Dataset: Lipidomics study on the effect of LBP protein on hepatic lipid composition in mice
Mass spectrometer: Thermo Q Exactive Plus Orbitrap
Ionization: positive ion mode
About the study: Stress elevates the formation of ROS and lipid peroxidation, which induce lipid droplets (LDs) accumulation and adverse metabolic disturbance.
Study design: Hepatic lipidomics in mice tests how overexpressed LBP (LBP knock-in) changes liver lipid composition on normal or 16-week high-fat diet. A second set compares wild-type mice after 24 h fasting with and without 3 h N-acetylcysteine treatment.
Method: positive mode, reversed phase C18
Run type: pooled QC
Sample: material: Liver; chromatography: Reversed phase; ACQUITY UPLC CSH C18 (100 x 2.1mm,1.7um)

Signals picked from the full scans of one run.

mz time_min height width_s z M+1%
765.602 14.15 1.5e6 7 1 51
831.589 14.15 9.4e5 8 1 64
819.686 14.15 8.2e5 12 1 60
632.634 14.17 1.7e7 5 1 47
812.675 14.17 1.2e7 22 - -
912.706 14.17 3.1e6 15 1 66
808.702 14.17 2.2e6 5 1 55
720.650 14.17 2.0e6 7 1 55
880.700 14.17 1.1e6 5 1 53
738.618 14.17 8.6e5 5 - -
842.716 14.17 8.2e5 17 - -
638.644 14.19 7.2e6 7 1 47
608.634 14.19 2.4e6 7 1 40
817.630 14.19 2.3e6 14 1 59
970.841 14.19 1.1e6 23 - -
943.813 14.19 1.0e6 28 - -
660.626 14.19 9.0e5 8 1 35
828.649 14.22 2.2e6 5 1 62
798.661 14.22 1.0e6 11 1 50
676.660 14.24 4.0e6 6 1 48
658.649 14.24 1.3e6 7 1 45
698.642 14.24 1.1e6 6 - -
833.605 14.24 9.4e5 14 - -
912.763 14.26 6.4e6 15 1 63
940.792 14.26 4.0e6 18 1 70
918.721 14.26 2.0e6 7 - -
996.857 14.26 1.5e6 8 1 72
982.846 14.26 9.2e5 6 1 65
840.703 14.29 4.6e6 19 1 45
830.658 14.29 1.1e6 7 - -
694.635 14.29 1.1e6 9 - -
988.792 14.29 8.3e5 18 - -
862.691 14.31 1.0e7 24 1 59
891.719 14.31 1.7e6 19 - -
955.776 14.31 1.1e6 20 - -
986.780 14.31 1.1e6 9 1 66
694.681 14.33 6.1e6 7 - -
695.705 14.33 5.9e6 6 1 50
723.733 14.33 5.7e6 7 1 53
614.623 14.33 5.4e6 6 1 38
708.697 14.33 3.3e6 7 1 46
688.601 14.33 2.6e6 7 1 55
264.268 14.33 2.4e6 6 - -
282.278 14.33 1.4e6 9 - -
690.581 14.33 1.2e6 6 - -
1014.752 14.35 4.8e6 5 1 64
740.612 14.35 9.3e5 7 - -
760.582 14.37 1.7e7 5 1 42
768.552 14.37 1.2e7 5 1 49
764.521 14.37 1.2e7 5 1 45
813.681 14.37 1.1e7 18 - -
636.556 14.37 8.1e6 5 1 42
815.698 14.37 7.7e6 5 1 42
834.599 14.37 6.9e6 5 1 57
874.784 14.37 6.8e6 5 1 53
876.800 14.37 5.4e6 5 1 63
792.552 14.37 4.9e6 5 1 55
872.769 14.37 4.1e6 5 - -
610.540 14.37 4.0e6 5 1 32
902.815 14.37 3.9e6 6 1 42
900.800 14.37 3.8e6 6 1 60
634.541 14.37 3.8e6 5 1 53
648.630 14.37 3.7e6 5 1 54
710.629 14.37 3.7e6 13 1 48
801.682 14.37 2.9e6 5 1 53
898.784 14.37 2.8e6 6 - -
740.522 14.37 2.5e6 7 - -
638.571 14.37 2.4e6 5 - -
734.567 14.37 2.4e6 7 - -
848.768 14.37 2.1e6 7 - -
764.573 14.37 2.0e6 84 1 75
884.732 14.37 1.9e6 19 - -
908.730 14.37 1.7e6 21 - -
904.830 14.37 1.5e6 6 1 69
622.614 14.37 1.5e6 7 - -
850.784 14.37 1.4e6 6 - -
523.450 14.37 1.3e6 7 - -
686.572 14.37 1.2e6 6 - -
684.555 14.37 1.2e6 8 - -
896.770 14.37 1.1e6 15 1 75
892.710 14.37 1.0e6 22 - -
663.573 14.37 9.8e5 7 - -
935.749 14.37 9.1e5 8 - -
971.845 14.37 9.0e5 23 - -
337.273 14.37 8.9e5 9 - -
910.747 14.38 3.1e6 16 - -
1391.237 14.38 1.9e6 6 1 74
896.732 14.38 9.9e5 11 - -
764.673 14.41 1.4e7 7 1 45
741.599 14.41 5.0e6 6 1 52
820.737 14.41 3.0e6 6 1 54
806.722 14.41 2.6e6 6 1 61
919.812 14.41 1.2e6 10 - -
984.817 14.41 1.0e6 6 1 72
778.690 14.41 8.8e5 8 1 54
791.693 14.43 5.1e6 8 1 43
767.614 14.43 3.2e6 7 - -
938.722 14.43 2.8e6 6 1 73
958.746 14.43 2.0e6 9 1 56
846.753 14.43 1.8e6 8 1 59
881.759 14.43 1.7e6 20 1 45
832.738 14.43 1.5e6 6 1 50
944.823 14.43 1.2e6 7 1 65
780.670 14.43 9.8e5 6 1 44
964.737 14.47 6.0e6 12 1 73
907.777 14.47 4.8e6 15 1 46
934.801 14.47 3.2e6 8 1 61
960.762 14.47 1.9e6 8 1 69
893.661 14.47 1.7e6 13 1 69
927.702 14.47 9.6e5 12 1 60
960.817 14.47 8.3e5 8 1 74
806.686 14.49 4.6e6 6 1 59
933.792 14.49 2.6e6 19 - -
862.690 14.51 1.1e7 8 1 70
836.674 14.51 3.4e6 9 - -
880.759 14.51 2.5e6 11 - -
774.659 14.51 1.4e6 25 1 50
920.680 14.51 1.3e6 9 - -
909.736 14.51 9.7e5 21 - -
367.335 14.51 8.3e5 8 - -
936.762 14.53 1.1e7 7 1 74
577.424 14.53 7.8e6 7 1 44
671.503 14.53 5.7e6 5 1 45
853.679 14.53 5.3e6 7 1 84
591.440 14.53 5.2e6 5 1 45
331.189 14.53 3.3e6 5 - -
808.699 14.53 3.2e6 9 1 45
507.346 14.53 2.9e6 7 1 50
251.127 14.53 2.7e6 5 - -
699.533 14.53 2.6e6 5 1 45
617.456 14.53 2.4e6 5 - -
463.429 14.53 1.9e6 4 - -
263.127 14.53 1.8e6 7 - -
521.361 14.53 1.8e6 8 - -
549.393 14.53 1.7e6 5 - -
481.330 14.53 1.7e6 5 - -
210.168 14.53 1.7e6 5 - -
245.226 14.53 1.5e6 8 - -
631.472 14.53 1.4e6 5 - -
273.257 14.53 1.4e6 4 - -
381.350 14.53 1.2e6 4 - -
210.419 14.53 9.7e5 7 - -
204.399 14.53 8.6e5 4 - -
839.661 14.55 1.3e7 7 - -
645.487 14.55 1.2e7 5 1 41
535.377 14.55 1.2e7 5 1 29
713.549 14.55 1.1e7 5 1 44
203.411 14.55 1.1e7 5 - -
833.582 14.55 1.0e7 7 1 60
467.315 14.55 9.6e6 5 1 39
203.166 14.55 9.2e6 7 2 17
603.440 14.55 8.8e6 7 1 53
906.774 14.55 8.3e6 15 - -
399.252 14.55 7.2e6 5 1 30
455.314 14.55 7.2e6 5 1 28
509.361 14.55 5.8e6 5 1 40
441.299 14.55 5.7e6 7 1 37
203.417 14.55 5.5e6 7 - -
523.377 14.55 5.5e6 7 1 43
868.715 14.55 5.3e6 7 1 63
659.503 14.55 5.3e6 5 1 52
373.236 14.55 3.9e6 7 1 34
777.617 14.55 3.8e6 5 1 38
237.112 14.55 3.4e6 7 - -
327.304 14.55 3.2e6 5 1 30
387.252 14.55 2.9e6 7 1 28
763.601 14.55 2.9e6 7 1 43
575.408 14.55 2.8e6 5 1 53
781.613 14.55 2.5e6 4 1 51
341.319 14.55 2.4e6 7 - -
319.190 14.55 2.3e6 7 - -
545.506 14.55 2.3e6 5 - -
727.564 14.55 2.2e6 5 - -
439.283 14.55 2.2e6 5 - -
1612.225 14.55 2.1e6 5 1 120
739.564 14.55 2.0e6 7 1 68
259.241 14.55 2.0e6 7 - -
685.519 14.55 2.0e6 5 - -
599.555 14.55 1.9e6 9 - -
395.367 14.55 1.9e6 5 - -
409.382 14.55 1.9e6 5 - -
563.408 14.55 1.9e6 5 - -
217.195 14.55 1.8e6 4 - -
954.773 14.55 1.8e6 20 - -
495.345 14.55 1.7e6 5 - -
477.444 14.55 1.7e6 7 - -
427.283 14.55 1.6e6 5 - -
824.672 14.55 1.4e6 10 - -
413.268 14.55 1.3e6 7 - -
271.241 14.55 1.2e6 5 - -
313.288 14.55 1.1e6 7 - -
585.537 14.55 1.1e6 3 - -
932.734 14.55 9.3e5 12 - -
275.126 14.55 8.9e5 4 - -
962.779 14.56 6.0e6 7 1 56
882.731 14.56 3.9e6 5 1 88
896.743 14.56 3.5e6 8 1 82
760.643 14.56 2.5e6 12 1 42
823.657 14.56 1.0e6 5 - -
761.586 14.56 9.5e5 16 - -
